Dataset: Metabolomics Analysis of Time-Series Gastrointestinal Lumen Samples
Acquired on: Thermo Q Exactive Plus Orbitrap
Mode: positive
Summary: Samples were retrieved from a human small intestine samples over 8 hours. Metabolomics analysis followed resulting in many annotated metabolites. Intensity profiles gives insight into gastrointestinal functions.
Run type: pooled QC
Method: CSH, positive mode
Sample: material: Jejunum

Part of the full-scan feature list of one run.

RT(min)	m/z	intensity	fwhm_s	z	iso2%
12.39	161.1332	2.4e5	2	-	-
12.39	181.1706	2.2e5	34	-	-
12.39	1065.9392	2.1e5	2	1	-
12.39	243.2118	2.0e5	2	-	-
12.39	278.2492	1.8e5	5	-	-
12.39	147.1174	1.7e5	2	-	-
12.39	413.3754	1.7e5	10	-	-
12.40	1117.9522	1.8e5	2	-	-
12.41	200.0746	4.4e5	57	-	-
12.41	1323.2488	2.6e5	2	1	-
12.41	130.1650	1.7e5	7	-	-
12.41	284.2961	1.4e5	5	-	-
12.42	214.1462	9.2e5	6	1	-
12.42	344.8673	1.8e5	9	-	-
12.42	155.1549	1.8e5	3	-	-
12.43	214.0710	3.9e5	21	-	-
12.43	214.1130	2.9e5	6	-	-
12.43	214.0645	2.7e5	3	-	-
12.43	241.2230	2.3e5	16	-	-
12.43	239.2257	7.2e5	36	-	-
12.43	218.0853	2.5e5	15	-	-
12.44	398.3840	1.8e5	4	-	-
12.45	410.8578	3.6e5	45	-	-
12.45	412.8549	2.5e5	23	-	-
12.46	1391.3103	2.7e5	2	1	-
12.46	214.9578	2.4e5	4	-	-
12.46	666.8375	2.0e5	2	-	-
12.46	256.0472	1.8e5	4	-	-
12.46	125.1078	1.0e6	15	-	-
12.46	214.0333	9.0e5	17	-	-
12.46	397.3804	6.0e5	44	-	-
12.46	213.2285	2.2e5	4	-	-
12.46	478.4309	1.8e5	16	-	-
12.46	257.1693	1.7e5	6	-	-
12.46	256.2644	1.6e5	9	-	-
12.46	284.9946	1.6e5	10	-	-
12.47	546.8333	2.9e5	22	-	-
12.47	1373.2136	2.8e5	3	1	-
12.47	287.1802	2.4e5	4	-	-
12.47	121.0289	2.3e5	3	-	-
12.47	399.3601	1.9e5	10	-	-
12.47	616.8190	1.6e5	3	-	-
12.47	280.1637	1.5e5	4	-	-
12.48	1387.2266	2.4e5	3	1	-
12.49	857.7423	1.0e6	4	1	-
12.49	123.0992	1.8e5	47	-	-
12.49	225.2101	1.1e6	38	-	-
12.49	383.3648	8.2e5	41	-	-
12.49	142.0043	4.7e5	11	-	-
12.49	158.1910	2.9e5	37	-	-
12.49	490.8715	2.2e5	17	-	-
12.50	214.0297	4.7e5	7	-	-
12.50	209.2021	3.2e5	45	-	-
12.50	1460.3748	1.9e5	2	1	-
12.50	158.0353	1.7e5	26	-	-
12.51	216.9235	1.1e6	48	-	-
12.51	548.4697	3.6e5	46	-	-
12.51	614.8210	1.7e5	5	-	-
12.51	334.2367	1.6e5	5	-	-
12.52	241.1745	7.0e5	47	-	-
12.52	214.0368	4.3e5	3	-	-
12.53	488.8744	6.8e5	27	-	-
12.54	342.8701	2.4e5	39	-	-
12.54	495.4161	1.6e5	8	-	-
12.54	381.2995	1.8e5	7	-	-
12.54	302.1991	1.5e5	6	-	-
12.55	420.8866	8.8e5	49	-	-
12.55	352.8990	7.9e5	48	-	-
12.55	336.2522	4.4e5	17	-	-
12.55	534.4540	4.2e5	47	-	-
12.55	682.8087	2.5e5	10	-	-
12.55	352.2476	2.2e5	3	-	-
12.55	481.4001	2.1e5	11	-	-
12.55	342.1932	2.0e5	7	-	-
12.55	506.4225	1.9e5	9	-	-
12.55	177.0223	1.7e5	7	-	-
12.55	734.8256	1.6e5	4	-	-
12.56	614.8211	1.7e5	2	-	-
12.56	214.1490	9.1e5	12	-	-
12.56	354.8961	2.2e5	18	-	-
12.56	590.8187	1.4e5	8	-	-
12.57	142.0044	4.8e5	5	-	-
12.57	218.9207	4.0e5	47	-	-
12.57	214.1163	1.7e5	5	-	-
12.57	329.1058	1.4e5	3	-	-
12.58	283.2757	4.8e5	51	-	-
12.59	472.4379	1.7e5	4	-	-
12.59	520.4378	1.5e5	3	-	-
12.59	478.8456	2.9e5	34	-	-
12.59	238.0684	1.6e5	3	-	-
12.59	258.1283	1.6e5	4	-	-
12.60	214.0748	6.9e5	56	-	-
12.60	530.8628	3.1e5	16	-	-
12.60	167.0347	2.8e5	39	-	-
12.61	214.0711	3.6e5	6	-	-
12.61	415.2741	2.6e5	16	-	-
12.61	216.0810	1.5e5	5	-	-
12.62	304.2624	2.1e5	14	-	-
12.62	210.0592	1.8e5	7	-	-
12.62	160.0150	2.2e5	3	-	-
